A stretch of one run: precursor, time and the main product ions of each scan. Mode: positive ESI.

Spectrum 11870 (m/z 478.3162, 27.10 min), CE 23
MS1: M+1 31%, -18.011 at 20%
[
(67.9488,407)
(101.9714,403)
(119.1011,421)
(135.0919,440)
(137.0344,385)
(142.8384,422)
(202.0657,999)
(207.0282,408)
(228.9640,746)
(299.3238,413)
(333.7385,470)
]

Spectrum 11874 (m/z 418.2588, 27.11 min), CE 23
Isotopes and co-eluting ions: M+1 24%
[
(209.1554,991)
(228.9698,999)
]

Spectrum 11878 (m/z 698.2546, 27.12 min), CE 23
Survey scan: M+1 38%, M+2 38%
[
(80.9477,999)
(152.8557,745)
(203.2445,775)
(249.1486,761)
(269.0229,770)
(291.0140,841)
(369.1772,830)
(537.2883,929)
]

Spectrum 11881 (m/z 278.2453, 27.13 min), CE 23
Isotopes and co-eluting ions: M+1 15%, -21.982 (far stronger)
[
(88.9782,114)
(278.2453,999)
]

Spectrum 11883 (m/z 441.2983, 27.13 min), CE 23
[
(67.0089,54)
(83.8755,52)
(98.0631,53)
(381.3605,56)
(441.2969,999)
]

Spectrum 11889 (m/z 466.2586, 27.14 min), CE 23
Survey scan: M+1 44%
[
(85.1148,889)
(142.9404,910)
(239.9736,963)
(262.0170,964)
(262.2266,995)
(322.1175,987)
(397.9802,999)
]

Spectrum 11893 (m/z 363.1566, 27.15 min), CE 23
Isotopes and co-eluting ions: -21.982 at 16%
[
(52.8932,43)
(88.9726,41)
(233.0554,63)
(306.3562,50)
(363.1564,999)
]

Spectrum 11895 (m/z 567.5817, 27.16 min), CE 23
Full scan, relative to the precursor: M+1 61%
[
(87.9155,829)
(228.9604,999)
(228.9727,938)
(256.7887,798)
]

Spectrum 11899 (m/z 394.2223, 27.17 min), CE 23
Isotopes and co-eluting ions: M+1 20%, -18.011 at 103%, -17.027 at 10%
[
(140.8337,485)
(141.0782,520)
(202.0658,878)
(228.9582,631)
(228.9704,999)
(262.7805,521)
]

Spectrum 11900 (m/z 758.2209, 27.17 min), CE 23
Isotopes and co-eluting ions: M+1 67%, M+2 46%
[
(149.0452,222)
(167.0558,99)
(184.0737,235)
(221.0848,251)
(225.0435,116)
(228.9618,146)
(238.1696,72)
(239.0948,256)
(281.0508,525)
(299.0615,999)
(341.0182,211)
(355.0700,624)
(358.1779,57)
(359.0280,379)
(403.3779,58)
(415.0363,505)
(429.0885,786)
(429.1229,74)
(489.4353,57)
(503.1072,699)
(691.3212,58)
(758.2172,73)
]

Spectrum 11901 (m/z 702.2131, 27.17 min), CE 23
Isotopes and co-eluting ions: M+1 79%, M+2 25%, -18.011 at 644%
[
(94.8939,432)
(228.9606,999)
(228.9725,612)
(229.2877,461)
(238.0064,471)
(244.7919,515)
(277.2273,473)
(543.2404,498)
(590.4186,506)
]

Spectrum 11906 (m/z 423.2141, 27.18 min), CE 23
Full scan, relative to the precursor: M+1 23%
[
(82.9448,16)
(134.0413,17)
(228.9689,24)
(241.0941,16)
(373.7092,16)
(423.2139,999)
]

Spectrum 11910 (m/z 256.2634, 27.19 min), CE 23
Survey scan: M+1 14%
[
(256.2631,999)
]

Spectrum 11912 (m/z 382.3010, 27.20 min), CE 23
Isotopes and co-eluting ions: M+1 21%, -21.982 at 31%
[
(55.0859,41)
(80.1032,48)
(161.1626,36)
(228.9696,298)
(367.7197,37)
(382.3008,999)
]

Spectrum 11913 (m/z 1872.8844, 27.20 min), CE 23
[
(169.3575,602)
(197.8371,538)
(212.5422,620)
(213.9964,506)
(228.9652,999)
(258.6142,563)
(260.5824,579)
(362.9159,581)
(421.5608,546)
(465.4920,643)
(518.2885,616)
(616.0167,522)
(940.6906,644)
]

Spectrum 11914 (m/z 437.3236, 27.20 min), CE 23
[
(83.8777,46)
(301.2102,77)
(321.0352,47)
(437.3233,999)
]

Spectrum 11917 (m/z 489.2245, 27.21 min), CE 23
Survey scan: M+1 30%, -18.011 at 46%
[
(165.2109,18)
(228.9658,41)
(300.2587,17)
(377.1872,29)
(428.5072,15)
(433.2502,38)
(489.2252,999)
]

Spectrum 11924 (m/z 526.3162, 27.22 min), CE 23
[
(55.9415,556)
(57.9665,585)
(133.0867,542)
(135.9412,531)
(228.9641,999)
(325.8335,639)
(326.3529,536)
(334.7217,509)
(505.0482,594)
]

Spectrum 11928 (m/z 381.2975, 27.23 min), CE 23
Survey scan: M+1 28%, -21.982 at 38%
[
(50.9139,7)
(104.1265,7)
(107.8824,7)
(137.0759,8)
(199.0211,9)
(202.0776,63)
(228.9653,18)
(381.2979,999)
]

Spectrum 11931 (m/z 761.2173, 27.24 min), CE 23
[
(87.9454,37)
(101.1001,38)
(130.0972,46)
(184.0729,999)
(185.0771,73)
(191.9858,44)
(228.9636,75)
(299.0620,58)
(301.0602,81)
(355.0677,50)
(430.0885,79)
(431.0857,50)
(558.1198,46)
]

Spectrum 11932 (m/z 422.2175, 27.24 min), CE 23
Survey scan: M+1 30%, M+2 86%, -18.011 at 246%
[
(50.9890,816)
(122.9986,825)
(136.0854,923)
(163.8638,890)
(210.8826,999)
(245.2489,904)
(262.9832,786)
(269.7172,815)
(273.7589,806)
(320.0077,937)
(394.8996,869)
(399.0529,842)
]

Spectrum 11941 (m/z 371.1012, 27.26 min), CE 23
[
(69.9082,498)
(260.9305,598)
(355.0701,999)
]

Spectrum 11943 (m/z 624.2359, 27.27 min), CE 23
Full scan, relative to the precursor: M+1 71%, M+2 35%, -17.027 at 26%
[
(109.9936,706)
(228.9605,999)
(228.9727,900)
(276.0007,759)
(389.9568,672)
(394.1604,616)
]

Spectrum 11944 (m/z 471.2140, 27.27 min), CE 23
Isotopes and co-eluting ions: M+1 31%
[
(58.0183,37)
(58.8884,37)
(69.9239,35)
(83.0573,36)
(84.0553,37)
(154.8064,43)
(202.0777,308)
(203.0822,69)
(208.8840,36)
(237.1341,55)
(262.7219,41)
(292.0984,40)
(405.3243,39)
(471.2138,999)
]

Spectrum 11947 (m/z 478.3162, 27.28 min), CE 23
[
(61.9010,417)
(88.9783,483)
(201.8480,376)
(228.9679,999)
(289.3046,395)
(391.7088,450)
(454.5511,460)
]

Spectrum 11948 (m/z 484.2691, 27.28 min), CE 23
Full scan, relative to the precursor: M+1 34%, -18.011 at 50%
[
(76.8881,69)
(133.0863,85)
(228.9716,94)
(279.7631,59)
(428.2858,86)
(484.2743,999)
]

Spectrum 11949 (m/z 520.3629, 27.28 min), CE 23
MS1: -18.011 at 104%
[
(105.0617,436)
(134.8645,442)
(137.8215,465)
(211.8255,405)
(228.9692,999)
(284.3154,406)
(315.8330,416)
]

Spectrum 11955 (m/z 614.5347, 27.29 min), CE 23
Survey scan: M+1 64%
[
(88.9785,483)
(97.0300,362)
(228.9691,999)
(277.2532,363)
(415.2545,418)
]

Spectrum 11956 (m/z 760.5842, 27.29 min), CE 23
[
(149.0453,69)
(184.0733,999)
(221.0846,59)
(239.0953,90)
(281.0507,212)
(282.0512,62)
(299.0607,280)
(300.0615,84)
(301.0594,157)
(355.0706,141)
(356.0719,99)
(357.0686,95)
(359.0286,64)
(415.0363,85)
(417.0362,141)
(429.0895,137)
(430.0903,111)
(431.0864,192)
(503.1078,55)
(504.1093,98)
(505.1049,197)
(760.5837,216)
]

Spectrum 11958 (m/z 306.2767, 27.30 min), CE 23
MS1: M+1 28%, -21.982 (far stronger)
[
(60.0268,52)
(143.0551,46)
(210.8301,48)
(228.9673,72)
(306.2764,999)
]

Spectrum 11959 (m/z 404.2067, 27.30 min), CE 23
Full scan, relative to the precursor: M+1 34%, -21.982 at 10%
[
(84.1084,372)
(127.9741,416)
(176.9148,374)
(228.9620,999)
(385.8477,452)
]

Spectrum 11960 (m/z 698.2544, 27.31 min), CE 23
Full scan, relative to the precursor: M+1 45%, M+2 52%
[
(78.9958,767)
(96.8996,781)
(97.9007,851)
(239.0945,999)
(262.0203,711)
]

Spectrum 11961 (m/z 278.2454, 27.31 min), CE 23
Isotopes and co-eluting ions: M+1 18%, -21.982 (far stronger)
[
(73.0579,172)
(81.9672,185)
(108.9740,206)
(149.0237,232)
(163.1635,201)
(169.9698,177)
(202.0657,370)
(228.9668,390)
(269.8959,189)
(278.2456,999)
]

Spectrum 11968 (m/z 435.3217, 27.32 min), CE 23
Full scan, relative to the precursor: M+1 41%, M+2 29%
[
(52.9161,881)
(84.0334,853)
(102.0939,826)
(117.9541,999)
(297.1082,817)
(355.1044,798)
(399.8022,876)
]

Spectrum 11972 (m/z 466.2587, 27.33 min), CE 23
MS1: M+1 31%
[
(69.9515,897)
(294.0083,948)
(377.8077,999)
]

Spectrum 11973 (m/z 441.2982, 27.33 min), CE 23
[
(109.0254,48)
(112.0916,53)
(168.1055,57)
(188.8645,55)
(200.1972,51)
(228.9689,118)
(349.0258,56)
(441.2966,999)
]

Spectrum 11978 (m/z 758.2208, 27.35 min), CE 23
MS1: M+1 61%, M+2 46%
[
(80.9480,65)
(146.8474,43)
(149.0450,161)
(167.0558,99)
(184.0737,128)
(221.0849,156)
(225.0432,137)
(227.2310,47)
(238.8042,48)
(239.0953,152)
(281.0507,402)
(295.1034,93)
(299.0616,999)
(316.2099,46)
(341.0179,119)
(343.9106,43)
(355.0696,463)
(359.0273,304)
(415.0360,517)
(429.0884,680)
(503.1065,470)
(758.2225,64)
]

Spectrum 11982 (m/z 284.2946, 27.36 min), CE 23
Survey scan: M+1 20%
[
(284.2945,999)
]

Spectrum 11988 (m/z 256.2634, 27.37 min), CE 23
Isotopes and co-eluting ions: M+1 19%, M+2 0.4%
[
(256.2631,999)
]

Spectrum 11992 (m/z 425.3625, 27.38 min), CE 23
[
(98.1113,70)
(116.0780,71)
(155.1436,71)
(196.1297,81)
(214.1316,92)
(228.9666,95)
(303.9445,79)
(425.3622,999)
]

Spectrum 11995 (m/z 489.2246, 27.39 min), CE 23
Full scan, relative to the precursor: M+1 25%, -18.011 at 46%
[
(76.0918,14)
(77.8722,15)
(82.9131,13)
(135.0106,14)
(228.9584,17)
(228.9707,27)
(377.1883,46)
(433.2486,66)
(489.2254,999)
]

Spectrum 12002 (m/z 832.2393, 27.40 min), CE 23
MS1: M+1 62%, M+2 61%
[
(88.9785,74)
(202.0889,117)
(221.0847,133)
(228.9667,115)
(239.0957,103)
(281.0508,187)
(291.2910,62)
(299.0623,300)
(340.6714,66)
(346.0149,65)
(349.3900,72)
(355.0698,999)
(414.1664,67)
(415.0378,165)
(429.0912,140)
(503.1094,133)
(567.3562,83)
]

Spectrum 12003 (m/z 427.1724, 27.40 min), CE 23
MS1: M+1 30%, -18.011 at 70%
[
(66.9685,44)
(113.8443,44)
(187.8811,47)
(281.1642,43)
(318.0932,50)
(321.1797,40)
(327.7369,44)
(427.1727,999)
]

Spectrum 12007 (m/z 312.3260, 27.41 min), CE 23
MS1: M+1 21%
[
(90.0185,19)
(100.0100,19)
(146.8403,17)
(228.9695,37)
(312.3259,999)
]

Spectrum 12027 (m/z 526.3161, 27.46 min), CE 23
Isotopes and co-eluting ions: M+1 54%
[
(57.0791,497)
(110.9674,511)
(138.0735,488)
(202.0890,740)
(228.9664,999)
(398.3652,503)
]

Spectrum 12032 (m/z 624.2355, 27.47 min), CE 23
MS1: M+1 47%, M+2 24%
[
(66.9223,459)
(138.0725,511)
(195.8267,515)
(228.9628,999)
(377.0459,448)
(437.9342,455)
]

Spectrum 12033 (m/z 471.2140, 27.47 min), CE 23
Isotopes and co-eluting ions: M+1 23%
[
(107.9077,41)
(112.1087,43)
(169.9449,41)
(228.9639,59)
(237.1334,84)
(405.3224,75)
(428.9647,41)
(471.2137,999)
]

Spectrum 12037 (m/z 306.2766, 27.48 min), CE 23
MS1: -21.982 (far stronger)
[
(88.9786,102)
(105.0940,111)
(157.1097,96)
(228.9592,227)
(228.9727,245)
(269.9123,100)
(306.2764,999)
]

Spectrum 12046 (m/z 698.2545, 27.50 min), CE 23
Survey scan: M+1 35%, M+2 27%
[
(79.9310,181)
(84.8678,176)
(114.9430,176)
(178.8702,188)
(202.0776,999)
(203.0815,151)
(219.1215,152)
(239.0770,148)
(239.0943,300)
(266.2393,204)
(274.9033,174)
(290.3111,174)
(292.3441,162)
(295.1031,225)
(431.1483,152)
(442.5249,180)
(502.2141,168)
(550.6918,195)
(579.2184,158)
(629.2513,165)
]

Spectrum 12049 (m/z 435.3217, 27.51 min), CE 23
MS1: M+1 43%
[
(122.8891,164)
(136.8981,160)
(201.8073,150)
(202.0780,999)
(212.9762,156)
(228.9604,257)
(228.9727,174)
(265.0576,163)
(331.8546,168)
(346.3738,158)
]

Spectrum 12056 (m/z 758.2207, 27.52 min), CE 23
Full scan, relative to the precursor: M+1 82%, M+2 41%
[
(80.9480,54)
(106.8695,54)
(133.0268,53)
(149.0453,106)
(167.0556,115)
(184.0737,171)
(202.0776,256)
(221.0846,173)
(225.0437,143)
(228.9710,88)
(239.0955,201)
(281.0509,564)
(295.1031,84)
(299.0618,999)
(341.0191,108)
(355.0699,481)
(359.0277,409)
(415.0374,489)
(429.0889,820)
(430.1827,51)
(503.1072,618)
(758.2214,91)
]

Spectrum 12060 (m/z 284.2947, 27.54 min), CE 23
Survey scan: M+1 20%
[
(284.2944,999)
]

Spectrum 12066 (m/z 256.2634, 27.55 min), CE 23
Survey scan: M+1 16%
[
(256.2632,999)
]

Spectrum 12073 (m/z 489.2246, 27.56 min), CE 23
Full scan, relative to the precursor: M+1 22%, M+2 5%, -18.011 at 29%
[
(114.8400,13)
(122.1228,14)
(129.0235,16)
(198.9796,14)
(228.9728,27)
(377.1875,494)
(415.4483,17)
(433.2501,607)
(489.2254,999)
]

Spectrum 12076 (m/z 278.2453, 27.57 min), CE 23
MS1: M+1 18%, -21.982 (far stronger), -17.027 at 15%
[
(88.5209,197)
(88.6402,204)
(88.6545,174)
(110.6894,188)
(118.5625,173)
(120.2299,179)
(121.5162,172)
(161.7447,191)
(184.6655,186)
(202.0656,402)
(278.2453,999)
]

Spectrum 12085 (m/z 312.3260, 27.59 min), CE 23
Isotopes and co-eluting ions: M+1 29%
[
(80.0115,23)
(204.8424,20)
(246.9304,21)
(278.7204,29)
(312.3258,999)
]

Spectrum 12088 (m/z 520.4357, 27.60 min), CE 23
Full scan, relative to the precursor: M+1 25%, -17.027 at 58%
[
(58.0756,511)
(193.1478,445)
(202.0656,999)
(424.2763,444)
(490.7491,450)
(506.8690,548)
]

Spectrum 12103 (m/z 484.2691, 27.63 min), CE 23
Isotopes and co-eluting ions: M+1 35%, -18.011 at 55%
[
(60.0403,69)
(65.9288,70)
(76.9472,66)
(98.0904,76)
(172.1549,85)
(219.8337,77)
(228.9425,74)
(228.9630,135)
(355.8000,71)
(467.3577,82)
(484.2747,999)
]

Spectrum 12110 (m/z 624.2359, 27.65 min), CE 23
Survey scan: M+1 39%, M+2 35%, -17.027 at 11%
[
(75.9521,816)
(104.1391,795)
(228.9653,999)
(238.8906,781)
(244.7422,730)
]

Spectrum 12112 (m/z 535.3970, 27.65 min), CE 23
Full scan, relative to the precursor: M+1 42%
[
(58.0156,34)
(83.9286,32)
(112.0839,30)
(215.1303,37)
(228.9673,35)
(325.1796,55)
(387.0195,32)
(495.3653,34)
(535.3964,999)
]

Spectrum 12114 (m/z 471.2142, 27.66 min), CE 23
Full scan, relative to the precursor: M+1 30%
[
(52.9101,38)
(61.9923,33)
(116.8791,33)
(202.0889,72)
(219.1232,37)
(228.9661,79)
(237.1344,76)
(292.3153,35)
(405.3221,59)
(471.2140,999)
]

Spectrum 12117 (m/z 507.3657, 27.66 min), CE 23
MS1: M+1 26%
[
(69.0006,21)
(113.1117,22)
(233.1019,23)
(309.7876,21)
(507.3648,999)
]

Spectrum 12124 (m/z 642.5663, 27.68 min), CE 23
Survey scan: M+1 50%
[
(81.0356,637)
(110.0997,785)
(139.1512,730)
(200.8077,747)
(228.9630,800)
(246.7894,821)
(257.0658,780)
(475.2497,999)
]

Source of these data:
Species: Homo sapiens
Mass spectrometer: Thermo Orbitrap Exploris 240
Material: cultured fibroblast cells
Time: 24 hours post infection
Strain: HFF-hTERT fibroblasts
Treatment: HCMV infection (TB40/E-GFP)
This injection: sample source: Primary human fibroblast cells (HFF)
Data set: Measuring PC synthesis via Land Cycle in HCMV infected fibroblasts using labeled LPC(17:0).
